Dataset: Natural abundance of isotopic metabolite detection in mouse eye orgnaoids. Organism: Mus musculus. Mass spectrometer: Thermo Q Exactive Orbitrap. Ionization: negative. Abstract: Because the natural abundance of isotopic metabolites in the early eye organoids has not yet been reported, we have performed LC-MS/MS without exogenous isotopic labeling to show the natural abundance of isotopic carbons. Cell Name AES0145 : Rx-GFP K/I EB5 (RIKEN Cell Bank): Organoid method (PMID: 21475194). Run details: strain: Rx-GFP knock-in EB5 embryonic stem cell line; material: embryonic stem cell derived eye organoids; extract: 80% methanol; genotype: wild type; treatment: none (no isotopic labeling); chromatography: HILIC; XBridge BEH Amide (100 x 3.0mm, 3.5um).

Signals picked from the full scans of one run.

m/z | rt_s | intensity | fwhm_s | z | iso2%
89.0025 | 680 | 5.2e5 | 31 | - | -
230.9555 | 680 | 4.2e5 | 16 | - | -
140.8397 | 680 | 3.4e5 | 23 | - | -
569.9599 | 680 | 2.0e5 | 15 | - | -
322.9408 | 680 | 1.8e5 | 13 | - | -
176.9007 | 680 | 1.5e5 | 16 | - | -
517.9197 | 680 | 1.4e5 | 11 | - | -
872.9494 | 680 | 1.2e5 | 27 | - | -
568.9508 | 680 | 1.2e5 | 21 | - | -
377.9967 | 680 | 1.1e5 | 15 | - | -
741.9542 | 680 | 1.0e5 | 13 | - | -
143.0346 | 680 | 6.6e4 | 15 | - | -
152.0720 | 680 | 5.9e4 | 13 | - | -
89.0473 | 682 | 4.9e5 | 55 | - | -
130.0825 | 682 | 2.4e5 | 29 | - | -
404.9440 | 682 | 1.9e5 | 18 | - | -
448.9490 | 682 | 1.7e5 | 11 | - | -
268.9324 | 682 | 1.3e5 | 15 | - | -
611.4653 | 682 | 7.9e4 | 11 | - | -
546.9291 | 682 | 7.6e4 | 10 | - | -
89.0278 | 683 | 7.0e5 | 13 | - | -
626.9372 | 683 | 4.6e5 | 21 | 1 | -
708.9417 | 683 | 3.5e5 | 23 | - | -
113.0549 | 683 | 2.9e5 | 663 | - | -
565.0491 | 683 | 2.3e5 | 15 | - | -
589.8898 | 683 | 1.2e5 | 16 | - | -
142.9958 | 683 | 9.5e4 | 21 | - | -
333.0594 | 685 | 4.5e5 | 15 | - | -
662.1039 | 685 | 2.6e5 | 15 | - | -
587.0303 | 685 | 1.9e5 | 16 | - | -
669.0344 | 685 | 1.2e5 | 15 | - | -
121.0408 | 685 | 1.2e5 | 36 | - | -
650.9547 | 685 | 1.1e5 | 18 | - | -
641.9686 | 685 | 1.0e5 | 27 | - | -
704.0056 | 685 | 8.8e4 | 10 | - | -
191.1124 | 685 | 7.8e4 | 15 | - | -
132.0941 | 685 | 7.7e4 | 24 | - | -
92.9287 | 686 | 2.6e5 | 8 | - | -
94.9258 | 686 | 1.8e5 | 6 | - | -
715.9854 | 686 | 1.4e5 | 24 | - | -
